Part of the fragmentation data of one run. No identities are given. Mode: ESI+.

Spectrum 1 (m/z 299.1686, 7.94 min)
83.0850 <7>, 127.0362 <9>, 161.0680 <10>, 209.1120 <8>, 226.0540 <8>, 251.0802 <14>, 253.8141 <8>, 257.8426 <7>, 270.2754 <12>, 280.9876 <10>, 283.1620 <7>, 284.8869 <7>, 297.2354 <8>, 299.1712 <100>.

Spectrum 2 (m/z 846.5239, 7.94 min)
189.1018 <9>, 231.1600 <6>, 232.0881 <7>, 234.1922 <12>, 287.1563 <9>, 318.9479 <6>, 331.1728 <9>, 451.9467 <7>, 541.9877 <7>, 545.0357 <6>, 587.4058 <7>, 639.3544 <7>, 660.1613 <7>, 715.4717 <6>, 808.0035 <29>, 809.0655 <12>, 825.5876 <9>, 833.0905 <6>, 842.5683 <11>, 843.4719 <7>, 843.5786 <15>, 846.5308 <100>.

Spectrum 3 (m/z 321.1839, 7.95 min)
83.0210 <15>, 115.0257 <8>, 118.0477 <13>, 150.0683 <12>, 153.0693 <12>, 165.0754 <7>, 167.0188 <10>, 176.9015 <9>, 195.1167 <7>, 196.9866 <7>, 225.0599 <7>, 246.9854 <7>, 251.0732 <11>, 252.0836 <11>, 261.0992 <9>, 277.1002 <9>, 280.2279 <6>, 283.0524 <7>, 303.9370 <11>, 321.1817 <100>.

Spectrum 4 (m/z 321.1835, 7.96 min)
191.9514 <6>, 202.9977 <4>, 209.0483 <10>, 212.2440 <4>, 231.0574 <6>, 233.0768 <7>, 245.8903 <3>, 249.0634 <4>, 252.8871 <5>, 260.9006 <4>, 268.9833 <3>, 277.0897 <4>, 278.9664 <5>, 289.0394 <4>, 307.2143 <4>, 319.2155 <6>, 321.1833 <100>.

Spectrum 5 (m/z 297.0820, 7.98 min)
149.0088 <22>, 169.9721 <51>, 189.0421 <73>, 195.1255 <33>, 204.9313 <33>, 209.0549 <35>, 225.0420 <31>, 227.0233 <33>, 238.9705 <73>, 254.9747 <31>, 257.2623 <57>, 262.9617 <53>, 265.0215 <37>, 267.0005 <73>, 272.9833 <29>, 275.0820 <55>, 281.0497 <100>, 283.0387 <71>.

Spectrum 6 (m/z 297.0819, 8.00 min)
105.0697 <60>, 133.0893 <71>, 147.0337 <38>, 151.9601 <25>, 167.1425 <44>, 177.1078 <35>, 184.8878 <35>, 210.9775 <58>, 225.0477 <60>, 241.8757 <44>, 248.9907 <31>, 250.9967 <44>, 251.0727 <40>, 266.9993 <100>, 269.0256 <44>, 279.1028 <38>, 281.0413 <40>, 281.1219 <33>, 283.0308 <33>, 291.8757 <33>.

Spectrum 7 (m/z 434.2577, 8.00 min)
133.0858 <27>, 173.0062 <12>, 186.0220 <8>, 188.1074 <17>, 209.1194 <14>, 242.8952 <14>, 251.0775 <8>, 265.9739 <15>, 304.6899 <11>, 319.0644 <8>, 341.9951 <15>, 345.1808 <16>, 374.9128 <11>, 413.1819 <8>, 415.2834 <15>, 423.7686 <14>, 428.8052 <9>, 431.2386 <9>, 431.7533 <24>, 432.2371 <22>, 432.2811 <10>, 434.2555 <100>.

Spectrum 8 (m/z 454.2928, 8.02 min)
121.0653 <31>, 133.0872 <74>, 149.0936 <28>, 155.0984 <41>, 210.1190 <41>, 214.8586 <30>, 232.1154 <44>, 242.8273 <38>, 268.1559 <31>, 283.1854 <31>, 298.1750 <47>, 299.9419 <30>, 371.6544 <43>, 375.2007 <31>, 387.2333 <100>, 389.2166 <51>, 407.6885 <37>, 431.7475 <33>, 446.2768 <28>, 451.2476 <41>, 451.3091 <53>, 452.2224 <40>.

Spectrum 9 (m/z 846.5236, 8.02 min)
121.1010 <4>, 133.0869 <10>, 148.0839 <5>, 209.1230 <5>, 260.1221 <6>, 271.1490 <7>, 303.1307 <4>, 308.1010 <5>, 359.9402 <5>, 479.2418 <5>, 508.8866 <5>, 552.0247 <4>, 611.3457 <5>, 663.9335 <6>, 780.0293 <6>, 807.9995 <21>, 842.5662 <4>, 842.6016 <5>, 843.3828 <4>, 843.5739 <7>, 844.5523 <6>, 846.5249 <100>.

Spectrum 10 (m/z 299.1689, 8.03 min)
95.0898 <9>, 130.9952 <9>, 143.0003 <11>, 149.0148 <22>, 152.0603 <18>, 174.0729 <17>, 175.1535 <12>, 184.0876 <9>, 195.0901 <11>, 225.0624 <10>, 274.9426 <8>, 277.0897 <21>, 277.1559 <11>, 296.9838 <11>, 299.1653 <100>.

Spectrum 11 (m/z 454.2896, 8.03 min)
89.0600 <74>, 121.0664 <32>, 133.0833 <40>, 177.1131 <55>, 188.1008 <34>, 209.1158 <38>, 221.1334 <52>, 232.1252 <44>, 261.1819 <49>, 276.1493 <36>, 279.9024 <32>, 304.2016 <35>, 326.2040 <45>, 357.6598 <31>, 382.0721 <31>, 389.2162 <35>, 389.7199 <91>, 415.3203 <40>, 445.2790 <62>, 446.9334 <32>, 451.2913 <44>, 452.3046 <100>.

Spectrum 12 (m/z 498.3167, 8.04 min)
133.0894 <16>, 175.1177 <24>, 188.1013 <16>, 191.1192 <15>, 199.1274 <11>, 209.1192 <12>, 234.2123 <18>, 239.1517 <12>, 246.9031 <14>, 269.8719 <15>, 304.1095 <13>, 362.8032 <11>, 363.1695 <20>, 370.2248 <13>, 431.2697 <16>, 489.3008 <13>, 490.7959 <16>, 495.2653 <20>, 495.3216 <100>, 495.4418 <14>, 496.2972 <18>, 496.3225 <28>.

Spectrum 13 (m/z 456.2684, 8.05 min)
87.0471 <11>, 89.0623 <13>, 121.0663 <14>, 133.0858 <26>, 177.1142 <9>, 188.1030 <17>, 210.1169 <9>, 221.1331 <8>, 234.2154 <8>, 283.1480 <8>, 295.1136 <9>, 298.6728 <9>, 378.9459 <9>, 383.8276 <10>, 389.2124 <9>, 410.7838 <7>, 413.8627 <10>, 435.1401 <11>, 445.7776 <8>, 453.2577 <22>, 453.7579 <21>, 456.2657 <100>.

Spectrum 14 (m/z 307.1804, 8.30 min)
146.1086 <13>, 147.0569 <7>, 161.1327 <51>, 162.1355 <30>, 193.9171 <9>, 232.9646 <6>, 239.1129 <6>, 245.0278 <7>, 253.9288 <8>, 269.0533 <4>, 282.7844 <6>, 305.1538 <24>, 305.1868 <7>, 307.1832 <100>.

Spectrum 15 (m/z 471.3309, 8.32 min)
118.0004 <28>, 133.0850 <30>, 148.0819 <21>, 150.0652 <23>, 165.0903 <19>, 166.0937 <25>, 177.1087 <34>, 189.0865 <21>, 205.1601 <21>, 209.1174 <44>, 227.1267 <22>, 233.1860 <33>, 235.1342 <19>, 277.2126 <97>, 321.2353 <18>, 337.1529 <21>, 347.9166 <21>, 358.4269 <21>, 359.2121 <100>, 360.2147 <41>, 365.2372 <23>, 382.0766 <23>.

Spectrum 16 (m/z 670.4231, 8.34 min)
149.0955 <2>, 192.0583 <2>, 199.0936 <2>, 202.0872 <2>, 216.0956 <4>, 232.0771 <3>, 243.1251 <5>, 246.1056 <3>, 259.1230 <4>, 287.1440 <4>, 347.1672 <3>, 348.1673 <2>, 391.1907 <3>, 403.9958 <2>, 419.2221 <3>, 435.2196 <3>, 547.8459 <2>, 597.3247 <2>, 667.3762 <3>, 667.4767 <4>, 668.4748 <3>, 670.4227 <100>.

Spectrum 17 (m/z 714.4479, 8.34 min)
155.0679 <2>, 169.0808 <2>, 171.0613 <2>, 175.1039 <3>, 196.9963 <2>, 199.0941 <4>, 227.1279 <2>, 238.8926 <2>, 243.1225 <6>, 277.2421 <2>, 287.1388 <2>, 315.1855 <2>, 391.1861 <3>, 419.2195 <3>, 514.8218 <2>, 528.2227 <2>, 564.9611 <2>, 599.0023 <2>, 641.3472 <3>, 710.4911 <5>, 711.4966 <6>, 714.4459 <100>.

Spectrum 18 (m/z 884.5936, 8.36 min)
89.0595 <35>, 133.0834 <32>, 165.0939 <13>, 166.1091 <9>, 177.1111 <17>, 215.0816 <8>, 233.1943 <15>, 234.1882 <10>, 240.1565 <9>, 253.1547 <10>, 273.1271 <8>, 277.2334 <11>, 320.1128 <12>, 419.8446 <8>, 423.7441 <9>, 509.7306 <9>, 554.8052 <8>, 691.3693 <8>, 757.6483 <10>, 820.0576 <9>, 882.5571 <9>, 884.5971 <100>.

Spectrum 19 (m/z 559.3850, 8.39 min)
82.9477 <31>, 89.0596 <36>, 121.0645 <25>, 131.0702 <21>, 133.0862 <54>, 150.1041 <34>, 175.1168 <23>, 177.1134 <58>, 191.1092 <26>, 221.1264 <30>, 233.1905 <100>, 277.2222 <55>, 278.2271 <32>, 321.2448 <27>, 341.2019 <24>, 353.2119 <33>, 392.0317 <26>, 431.2521 <25>, 434.8630 <26>, 444.0703 <26>, 447.2568 <55>, 451.9339 <24>.

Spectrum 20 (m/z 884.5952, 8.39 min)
89.0613 <9>, 90.0645 <7>, 133.0897 <10>, 179.0741 <8>, 208.1020 <7>, 233.1917 <19>, 259.2085 <9>, 343.2159 <6>, 398.4115 <8>, 401.2802 <7>, 415.7477 <6>, 434.1431 <7>, 507.2560 <10>, 557.0030 <10>, 680.7350 <9>, 702.9388 <6>, 814.9739 <7>, 838.7137 <7>, 867.5732 <8>, 868.5623 <7>, 869.5245 <7>, 884.5948 <100>.

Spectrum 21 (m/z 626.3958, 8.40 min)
93.0375 <2>, 147.0800 <2>, 171.0606 <4>, 218.0763 <3>, 232.0925 <3>, 246.1104 <2>, 271.1515 <6>, 287.1455 <4>, 331.1917 <2>, 338.8409 <2>, 375.2032 <2>, 415.2981 <2>, 419.2066 <2>, 443.0088 <2>, 453.8445 <2>, 466.8841 <2>, 502.2377 <2>, 589.9904 <2>, 601.0673 <2>, 623.4598 <2>, 624.2693 <2>, 626.3972 <100>.

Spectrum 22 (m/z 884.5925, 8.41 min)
89.0584 <13>, 131.0726 <9>, 133.0830 <11>, 149.0969 <6>, 175.0952 <6>, 177.1115 <11>, 233.1890 <39>, 234.1965 <6>, 236.2358 <10>, 247.2093 <7>, 277.2188 <10>, 278.2244 <12>, 409.3113 <10>, 491.8190 <7>, 551.3062 <6>, 564.8685 <8>, 566.7540 <7>, 583.0381 <6>, 671.8956 <7>, 755.4222 <6>, 868.5490 <7>, 884.5919 <100>.

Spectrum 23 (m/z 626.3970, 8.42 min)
89.0582 <2>, 115.0382 <1>, 141.0555 <1>, 202.0782 <2>, 213.1212 <2>, 218.0749 <2>, 234.1892 <2>, 243.1290 <2>, 316.9254 <2>, 548.6693 <1>, 553.3008 <2>, 606.4035 <3>, 613.3411 <1>, 623.3796 <2>, 623.4527 <5>, 624.4358 <2>, 626.3958 <100>.

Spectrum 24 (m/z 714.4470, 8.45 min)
103.0548 <3>, 177.1040 <3>, 183.1012 <2>, 199.0938 <3>, 218.0822 <2>, 232.0907 <2>, 239.1743 <2>, 271.1543 <3>, 287.1469 <5>, 301.1629 <3>, 334.7773 <2>, 345.1859 <2>, 375.2072 <3>, 391.2015 <3>, 419.2765 <3>, 435.2052 <2>, 464.2623 <3>, 479.2498 <3>, 710.4761 <2>, 710.5226 <5>, 711.4884 <3>, 714.4479 <100>.

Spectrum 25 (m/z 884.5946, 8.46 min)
121.0610 <6>, 133.0849 <15>, 147.0829 <6>, 163.0714 <6>, 191.1093 <5>, 204.0561 <5>, 232.8453 <5>, 259.1267 <9>, 277.2146 <14>, 439.8114 <5>, 464.2445 <6>, 609.2496 <6>, 630.3702 <6>, 630.7484 <7>, 666.7628 <5>, 755.4532 <7>, 775.2814 <7>, 788.8307 <6>, 831.4769 <6>, 867.5745 <19>, 868.6283 <6>, 884.6003 <100>.

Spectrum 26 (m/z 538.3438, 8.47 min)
127.0394 <2>, 199.0963 <6>, 200.0994 <2>, 202.0802 <2>, 215.0896 <5>, 234.9588 <2>, 237.2049 <2>, 243.1165 <3>, 254.9146 <2>, 298.1674 <3>, 313.2747 <3>, 426.2222 <2>, 476.0433 <2>, 498.4735 <3>, 518.3651 <5>, 526.8274 <2>, 527.8680 <2>, 530.8747 <4>, 531.8611 <2>, 533.3262 <2>, 536.8121 <2>, 538.3438 <100>.

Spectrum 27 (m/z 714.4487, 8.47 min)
135.0910 <2>, 155.0643 <3>, 175.1042 <2>, 215.0982 <3>, 216.0977 <3>, 218.0797 <4>, 229.1035 <2>, 233.1873 <2>, 246.0529 <2>, 277.2148 <2>, 287.1559 <4>, 359.2059 <3>, 392.7953 <2>, 463.2622 <2>, 464.2528 <2>, 479.2486 <3>, 624.3268 <2>, 641.3597 <3>, 694.4439 <3>, 710.4832 <3>, 711.5032 <4>, 714.4486 <100>.

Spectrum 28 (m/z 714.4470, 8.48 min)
89.0609 <3>, 133.0893 <3>, 171.0636 <5>, 188.0628 <4>, 215.0993 <3>, 227.1240 <3>, 243.1161 <4>, 259.1168 <2>, 278.2229 <3>, 287.1386 <6>, 331.1709 <3>, 474.8362 <2>, 479.2405 <4>, 492.8591 <2>, 583.3983 <3>, 643.3392 <3>, 655.3546 <6>, 655.8959 <4>, 710.5049 <5>, 710.9892 <3>, 711.4840 <5>, 714.4486 <100>.

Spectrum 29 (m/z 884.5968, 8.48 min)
89.0608 <10>, 122.0607 <6>, 133.0779 <7>, 135.1136 <6>, 149.1028 <6>, 163.1480 <6>, 165.0816 <6>, 199.0915 <6>, 219.1142 <6>, 233.1904 <12>, 237.1458 <8>, 267.0276 <6>, 279.1278 <7>, 283.1717 <6>, 420.0284 <6>, 471.1855 <8>, 485.7621 <7>, 526.8923 <6>, 556.9831 <6>, 744.2004 <8>, 867.5643 <12>, 884.5914 <100>.

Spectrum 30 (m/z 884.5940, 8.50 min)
89.0594 <22>, 159.1015 <7>, 160.1197 <12>, 175.0358 <10>, 233.1879 <27>, 277.2130 <11>, 344.8802 <8>, 363.4351 <10>, 412.8848 <7>, 505.7375 <7>, 614.7889 <8>, 652.7114 <9>, 658.7617 <8>, 689.8571 <13>, 697.7820 <7>, 714.7978 <7>, 746.0839 <11>, 841.1161 <7>, 867.5713 <14>, 881.5432 <7>, 881.5905 <8>, 884.5992 <100>.

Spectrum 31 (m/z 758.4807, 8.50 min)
87.0472 <3>, 132.9889 <2>, 133.0879 <2>, 171.0615 <2>, 232.0911 <2>, 235.2178 <2>, 257.2217 <3>, 278.2193 <3>, 376.2046 <3>, 402.2825 <3>, 507.2827 <3>, 520.2200 <3>, 618.8284 <3>, 662.4216 <3>, 745.9254 <2>, 753.5026 <3>, 754.5096 <7>, 754.5532 <5>, 755.3483 <2>, 755.5158 <5>, 756.4524 <3>, 758.4769 <100>.

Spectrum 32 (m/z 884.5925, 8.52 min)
133.1021 <12>, 150.0673 <7>, 159.1098 <8>, 199.0945 <11>, 216.9322 <7>, 233.1687 <21>, 277.2226 <9>, 365.7122 <9>, 453.3226 <10>, 512.7095 <11>, 528.1617 <8>, 597.5462 <8>, 618.7610 <8>, 668.6655 <7>, 676.8508 <8>, 696.4166 <8>, 752.5739 <7>, 763.6407 <8>, 776.6655 <8>, 867.5468 <10>, 875.6238 <7>, 884.5950 <100>.

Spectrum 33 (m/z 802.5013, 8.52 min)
121.0639 <3>, 133.0916 <6>, 155.0681 <5>, 171.0682 <12>, 277.2138 <5>, 278.2216 <4>, 321.1301 <5>, 347.1660 <5>, 375.2056 <5>, 446.9309 <4>, 463.2510 <5>, 479.2418 <3>, 540.6898 <3>, 551.2961 <3>, 552.3098 <5>, 565.8400 <3>, 651.8502 <5>, 689.3968 <3>, 729.3939 <3>, 798.5522 <11>, 799.5519 <5>, 802.4962 <100>.

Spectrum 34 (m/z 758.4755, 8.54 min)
89.0583 <4>, 91.0642 <4>, 129.0594 <4>, 155.0724 <5>, 199.0900 <5>, 210.8187 <5>, 211.1322 <4>, 232.0906 <5>, 262.9806 <3>, 271.1452 <3>, 279.1490 <3>, 287.1468 <7>, 307.1319 <3>, 339.0860 <4>, 463.2533 <4>, 479.2411 <5>, 507.2781 <4>, 620.7119 <4>, 671.9318 <4>, 754.5106 <4>, 755.5395 <11>, 758.4753 <100>.

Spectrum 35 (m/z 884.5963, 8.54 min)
80.9439 <13>, 121.0565 <11>, 131.0682 <8>, 140.0784 <10>, 175.0977 <9>, 177.1290 <14>, 189.1238 <11>, 199.0930 <8>, 221.1346 <20>, 233.1857 <38>, 275.2405 <9>, 386.8372 <12>, 446.1989 <12>, 504.7636 <9>, 587.6667 <9>, 679.4470 <11>, 735.3875 <14>, 743.5292 <9>, 820.9247 <13>, 867.5643 <18>, 868.5817 <16>, 884.5999 <100>.

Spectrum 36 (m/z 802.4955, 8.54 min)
90.9746 <3>, 115.0801 <3>, 171.0629 <6>, 199.0954 <4>, 215.0928 <4>, 232.0926 <3>, 233.2044 <5>, 234.2001 <3>, 243.1139 <4>, 262.0661 <3>, 287.1688 <4>, 419.2318 <3>, 463.2268 <3>, 500.2586 <4>, 551.3437 <5>, 564.3074 <3>, 680.4409 <3>, 710.3824 <3>, 736.4952 <4>, 798.5423 <9>, 799.5473 <4>, 802.4956 <100>.

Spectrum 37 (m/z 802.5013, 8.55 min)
127.0335 <3>, 133.0895 <3>, 177.1119 <3>, 215.1028 <3>, 232.0927 <3>, 276.1183 <3>, 287.1371 <3>, 322.2368 <4>, 331.1670 <5>, 343.6926 <3>, 347.1761 <3>, 375.2037 <6>, 488.7997 <3>, 531.1603 <3>, 567.8152 <4>, 568.2581 <4>, 588.3112 <3>, 685.3863 <5>, 729.4122 <5>, 780.5074 <3>, 798.5528 <12>, 802.4980 <100>.

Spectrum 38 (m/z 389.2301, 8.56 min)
89.0605 <4>, 133.0897 <7>, 145.0207 <6>, 209.1262 <3>, 220.9104 <6>, 221.1375 <4>, 223.0653 <3>, 231.9445 <5>, 272.9558 <3>, 283.0593 <4>, 299.0551 <4>, 331.2175 <7>, 346.9169 <5>, 353.9751 <3>, 354.1854 <3>, 366.1940 <4>, 371.2350 <9>, 386.4285 <6>, 387.2234 <47>, 387.6665 <6>, 387.7207 <4>, 389.2295 <100>.

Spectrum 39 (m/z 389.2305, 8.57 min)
121.0986 <9>, 149.0127 <8>, 149.1293 <7>, 160.9539 <7>, 177.1193 <13>, 216.8421 <9>, 224.0652 <7>, 233.0696 <8>, 298.6839 <10>, 299.9327 <10>, 314.9745 <8>, 321.1297 <13>, 325.9180 <8>, 332.0848 <8>, 339.9688 <8>, 342.2481 <14>, 347.8586 <9>, 369.0630 <10>, 371.2285 <20>, 387.2301 <41>, 387.7222 <20>, 389.2327 <100>.

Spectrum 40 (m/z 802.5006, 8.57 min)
133.0842 <4>, 143.1121 <4>, 155.0681 <4>, 156.0448 <5>, 201.1043 <4>, 202.0505 <3>, 205.0591 <5>, 216.1023 <4>, 217.0725 <4>, 233.1671 <4>, 371.2178 <4>, 480.2567 <4>, 553.3073 <3>, 581.8322 <4>, 644.4206 <4>, 696.7472 <3>, 712.2333 <4>, 728.6923 <4>, 780.3834 <4>, 798.5501 <7>, 800.5262 <4>, 802.4992 <100>.

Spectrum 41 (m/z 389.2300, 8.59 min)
89.0586 <17>, 132.0446 <7>, 133.0888 <16>, 158.0550 <5>, 163.0145 <7>, 207.0542 <10>, 227.9737 <11>, 241.0009 <7>, 261.9947 <5>, 326.7845 <10>, 326.9235 <6>, 328.1236 <5>, 329.6655 <12>, 333.0099 <6>, 351.9071 <8>, 355.3220 <5>, 365.2033 <8>, 371.2321 <6>, 372.2283 <7>, 387.1352 <8>, 387.2236 <43>, 389.2325 <100>.

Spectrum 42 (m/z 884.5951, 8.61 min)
89.0589 <12>, 91.0529 <6>, 121.0630 <6>, 125.0337 <6>, 133.0867 <10>, 223.1343 <6>, 233.1891 <26>, 277.0679 <5>, 282.9790 <6>, 343.2394 <6>, 356.1371 <7>, 374.8827 <11>, 440.8253 <6>, 471.1399 <6>, 500.8456 <6>, 614.7994 <6>, 639.0859 <6>, 713.4352 <12>, 841.4525 <6>, 867.5577 <10>, 867.6024 <8>, 884.5930 <100>.

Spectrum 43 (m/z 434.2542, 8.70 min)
83.0869 <8>, 113.1344 <8>, 122.0732 <12>, 133.0843 <8>, 204.9671 <8>, 223.0380 <7>, 227.1404 <6>, 245.1142 <7>, 265.9098 <8>, 343.8103 <6>, 359.0179 <6>, 367.2006 <10>, 392.4367 <8>, 393.2020 <6>, 397.1712 <9>, 415.2562 <17>, 423.2362 <10>, 431.2578 <6>, 431.7542 <30>, 432.2544 <6>, 432.2852 <8>, 434.2606 <100>.

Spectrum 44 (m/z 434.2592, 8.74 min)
89.0613 <7>, 166.0909 <5>, 172.9936 <8>, 175.0982 <10>, 208.9812 <6>, 209.1138 <18>, 213.8869 <6>, 221.1412 <7>, 240.1524 <6>, 299.1483 <5>, 304.1932 <8>, 312.2959 <6>, 331.1787 <5>, 361.9826 <7>, 367.6948 <6>, 405.0370 <6>, 415.2396 <8>, 416.2550 <11>, 417.2574 <8>, 431.2489 <8>, 431.7418 <6>, 434.2593 <100>.

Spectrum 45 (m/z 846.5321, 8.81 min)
89.0586 <15>, 135.0911 <6>, 213.0766 <6>, 216.0586 <6>, 234.1938 <7>, 243.1266 <6>, 270.1454 <7>, 277.2315 <6>, 454.7552 <6>, 582.7454 <6>, 589.8212 <6>, 596.3401 <7>, 630.4768 <7>, 632.8376 <6>, 658.7552 <10>, 761.9220 <6>, 768.6588 <6>, 807.9952 <30>, 825.5346 <10>, 842.4507 <9>, 842.5705 <17>, 846.5264 <100>.

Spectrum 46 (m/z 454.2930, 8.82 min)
113.1314 <62>, 121.0637 <100>, 133.0885 <50>, 199.1304 <37>, 233.1896 <24>, 254.1336 <26>, 260.1512 <32>, 277.0886 <24>, 285.1639 <34>, 330.9172 <27>, 347.1197 <31>, 353.2182 <28>, 373.9696 <30>, 387.2244 <24>, 409.1513 <24>, 413.1600 <27>, 437.2340 <27>, 445.2870 <43>, 451.2307 <30>, 451.3074 <63>, 451.3506 <26>, 452.2885 <48>.

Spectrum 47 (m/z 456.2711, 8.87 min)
89.0599 <56>, 119.0871 <72>, 136.9605 <81>, 163.1075 <53>, 188.1053 <84>, 202.0746 <51>, 232.1287 <70>, 236.7841 <74>, 283.1822 <86>, 292.9353 <100>, 316.1790 <77>, 340.9638 <53>, 367.7089 <53>, 389.2136 <51>, 390.2346 <60>, 407.2110 <84>, 410.9659 <51>, 431.7514 <58>, 445.2730 <86>, 446.7759 <70>, 453.2755 <95>, 453.7467 <88>.

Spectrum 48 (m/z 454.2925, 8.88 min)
166.0919 <48>, 169.0183 <42>, 183.0220 <38>, 210.1091 <42>, 218.0974 <65>, 221.1465 <65>, 248.8928 <41>, 266.1666 <45>, 277.2364 <38>, 292.1605 <50>, 321.2458 <52>, 322.9151 <36>, 375.2054 <39>, 383.0836 <36>, 389.2198 <61>, 389.7110 <92>, 412.1883 <39>, 424.6975 <52>, 445.2796 <73>, 446.7879 <53>, 450.2916 <36>, 451.2919 <100>.

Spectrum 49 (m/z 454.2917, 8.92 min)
89.0589 <33>, 113.1349 <26>, 165.0937 <75>, 188.1077 <32>, 191.1078 <22>, 201.0785 <21>, 220.1715 <20>, 232.1354 <21>, 254.1445 <21>, 260.1691 <32>, 278.2233 <25>, 280.0009 <29>, 289.9945 <20>, 326.7094 <22>, 384.2919 <25>, 389.2094 <43>, 389.7016 <23>, 395.2124 <35>, 445.2765 <43>, 445.7764 <23>, 451.2830 <100>, 452.2887 <55>.

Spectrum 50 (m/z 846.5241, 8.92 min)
172.0409 <4>, 172.0638 <4>, 185.0808 <5>, 232.0887 <5>, 233.1834 <5>, 246.1161 <5>, 274.1317 <5>, 291.9353 <5>, 375.1942 <11>, 376.2167 <4>, 463.2374 <6>, 519.2424 <5>, 523.2975 <7>, 562.7634 <4>, 588.8066 <4>, 635.9233 <5>, 808.0001 <13>, 842.5836 <19>, 843.4084 <5>, 843.5422 <5>, 843.5881 <7>, 846.5285 <100>.

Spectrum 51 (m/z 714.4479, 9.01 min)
151.0383 <2>, 185.0827 <2>, 199.0968 <3>, 215.0963 <2>, 216.0870 <4>, 231.0719 <2>, 259.1197 <3>, 262.1013 <3>, 271.1512 <5>, 315.1862 <3>, 379.9334 <3>, 463.2495 <4>, 525.7216 <2>, 623.5037 <3>, 641.3552 <4>, 655.3621 <2>, 690.7922 <2>, 693.4264 <2>, 710.4873 <4>, 711.4995 <3>, 712.4946 <3>, 714.4468 <100>.

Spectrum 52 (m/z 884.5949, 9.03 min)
119.0874 <19>, 123.1193 <13>, 133.0816 <21>, 147.0832 <18>, 165.0879 <16>, 167.0228 <13>, 233.1865 <26>, 234.1976 <19>, 239.1566 <15>, 277.2151 <25>, 287.1425 <14>, 306.7948 <12>, 306.8976 <13>, 315.1360 <13>, 395.2085 <23>, 410.0671 <21>, 537.3510 <15>, 618.1523 <13>, 702.6472 <14>, 764.3231 <13>, 789.6890 <12>, 884.5894 <100>.

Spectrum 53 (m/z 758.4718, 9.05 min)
133.0855 <5>, 171.0584 <3>, 175.1309 <3>, 183.0943 <5>, 215.0899 <6>, 232.0868 <3>, 246.1084 <4>, 272.1529 <4>, 287.1447 <4>, 331.1703 <5>, 435.2259 <5>, 479.2317 <3>, 508.2873 <5>, 513.8671 <3>, 552.3058 <4>, 626.5446 <3>, 712.8968 <3>, 754.5221 <6>, 755.5331 <4>, 756.4711 <3>, 756.9208 <4>, 758.4784 <100>.

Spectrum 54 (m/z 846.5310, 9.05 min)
89.0538 <5>, 134.0798 <7>, 165.0917 <5>, 186.0761 <6>, 215.0767 <6>, 227.9758 <5>, 239.0831 <5>, 271.1561 <6>, 278.2339 <7>, 296.0827 <5>, 317.1758 <6>, 366.8858 <8>, 532.2767 <6>, 594.9245 <7>, 611.2953 <6>, 800.0816 <6>, 807.9918 <20>, 808.0582 <6>, 825.5380 <6>, 842.5807 <15>, 843.5883 <8>, 846.5320 <100>.

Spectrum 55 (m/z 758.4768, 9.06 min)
115.0578 <3>, 134.0899 <4>, 141.0531 <6>, 163.1134 <3>, 191.1004 <3>, 218.0762 <4>, 222.1423 <3>, 233.1849 <3>, 325.1594 <3>, 488.9253 <3>, 507.2731 <3>, 508.2783 <4>, 526.8339 <3>, 626.0836 <3>, 685.3857 <3>, 685.9069 <3>, 737.4999 <3>, 754.4918 <3>, 754.5389 <3>, 755.4624 <3>, 755.5212 <8>, 758.4745 <100>.

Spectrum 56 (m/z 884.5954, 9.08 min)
117.0755 <4>, 133.0848 <5>, 147.0838 <5>, 175.0976 <4>, 177.1654 <4>, 178.1163 <5>, 184.0941 <4>, 216.9007 <4>, 222.1443 <6>, 234.1963 <4>, 275.2402 <4>, 277.2152 <7>, 304.9833 <4>, 441.2649 <6>, 531.2563 <5>, 560.7988 <5>, 564.8057 <4>, 651.0349 <4>, 833.1492 <5>, 867.5721 <11>, 868.5594 <6>, 884.5964 <100>.

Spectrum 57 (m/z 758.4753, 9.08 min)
117.0914 <3>, 133.0821 <4>, 171.0631 <3>, 183.0992 <5>, 199.0993 <4>, 248.8595 <2>, 266.0036 <3>, 276.2047 <3>, 303.1453 <3>, 315.1769 <3>, 473.1255 <5>, 523.2632 <3>, 551.2925 <4>, 645.3519 <4>, 655.6589 <2>, 685.3747 <3>, 690.6449 <3>, 736.4847 <3>, 754.5106 <6>, 755.5327 <4>, 756.5252 <3>, 758.4769 <100>.

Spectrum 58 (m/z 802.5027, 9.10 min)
127.0336 <4>, 199.0959 <5>, 216.0979 <5>, 243.1242 <7>, 246.1113 <4>, 259.1072 <3>, 271.1463 <3>, 331.1684 <4>, 375.1963 <10>, 391.1956 <5>, 408.8209 <3>, 479.2584 <5>, 551.3025 <5>, 552.3196 <3>, 568.3177 <3>, 635.7667 <4>, 649.9104 <6>, 729.3970 <5>, 762.0099 <4>, 798.5474 <11>, 799.5510 <6>, 802.5002 <100>.

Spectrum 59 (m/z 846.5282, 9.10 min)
120.0866 <5>, 184.9729 <5>, 425.1763 <5>, 483.0386 <6>, 507.2889 <5>, 514.9886 <4>, 567.2966 <8>, 580.0239 <4>, 591.9583 <4>, 611.3339 <10>, 664.8456 <4>, 669.4041 <6>, 736.6262 <4>, 745.0837 <4>, 772.7667 <4>, 807.9944 <19>, 809.9944 <4>, 824.5728 <4>, 825.5456 <4>, 842.5765 <18>, 843.5789 <11>, 846.5275 <100>.

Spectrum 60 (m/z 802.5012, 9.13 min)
155.0652 <5>, 197.1580 <5>, 211.1308 <4>, 235.1938 <4>, 243.1121 <4>, 251.8541 <4>, 271.1533 <3>, 278.2234 <4>, 391.1791 <3>, 423.2137 <4>, 461.8725 <4>, 479.0956 <4>, 507.3076 <5>, 552.3093 <5>, 569.3299 <3>, 693.7620 <4>, 729.4003 <5>, 790.7935 <4>, 798.5444 <11>, 799.5479 <6>, 800.5454 <7>, 802.4995 <100>.

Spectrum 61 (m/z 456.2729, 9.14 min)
113.1319 <9>, 121.0671 <8>, 146.0566 <10>, 177.1164 <15>, 199.0867 <8>, 232.1309 <13>, 257.1366 <9>, 289.2122 <8>, 332.8482 <9>, 357.1466 <9>, 363.1875 <8>, 369.0487 <10>, 389.2102 <12>, 396.9019 <12>, 424.6851 <9>, 427.8358 <8>, 436.1694 <8>, 445.2367 <8>, 453.2569 <24>, 453.7802 <14>, 454.2626 <8>, 456.2685 <100>.

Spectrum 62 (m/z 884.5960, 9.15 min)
89.0558 <6>, 91.0718 <4>, 131.0565 <5>, 133.0872 <4>, 148.0704 <4>, 157.0981 <8>, 158.9648 <7>, 163.1164 <7>, 167.0201 <5>, 177.1158 <10>, 193.1267 <5>, 231.2115 <5>, 233.1893 <32>, 244.1131 <6>, 261.2171 <5>, 453.2639 <5>, 479.2201 <5>, 486.9087 <4>, 647.4269 <4>, 794.1329 <6>, 867.5679 <6>, 884.5980 <100>.

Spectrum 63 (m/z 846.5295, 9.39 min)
133.0879 <6>, 203.0177 <5>, 215.0902 <5>, 233.1920 <10>, 256.8942 <6>, 269.9352 <6>, 280.2197 <8>, 317.0359 <6>, 322.2514 <6>, 337.0035 <6>, 523.2850 <11>, 547.8296 <7>, 660.6795 <5>, 681.4505 <6>, 774.3867 <8>, 806.4407 <6>, 808.0131 <17>, 808.1769 <6>, 827.6406 <7>, 842.5702 <21>, 843.5572 <10>, 846.5269 <100>.

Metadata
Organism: Citrus sinensis
MS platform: maXis 4G
Material: leaf
Extract: ethanol (100%)
Study: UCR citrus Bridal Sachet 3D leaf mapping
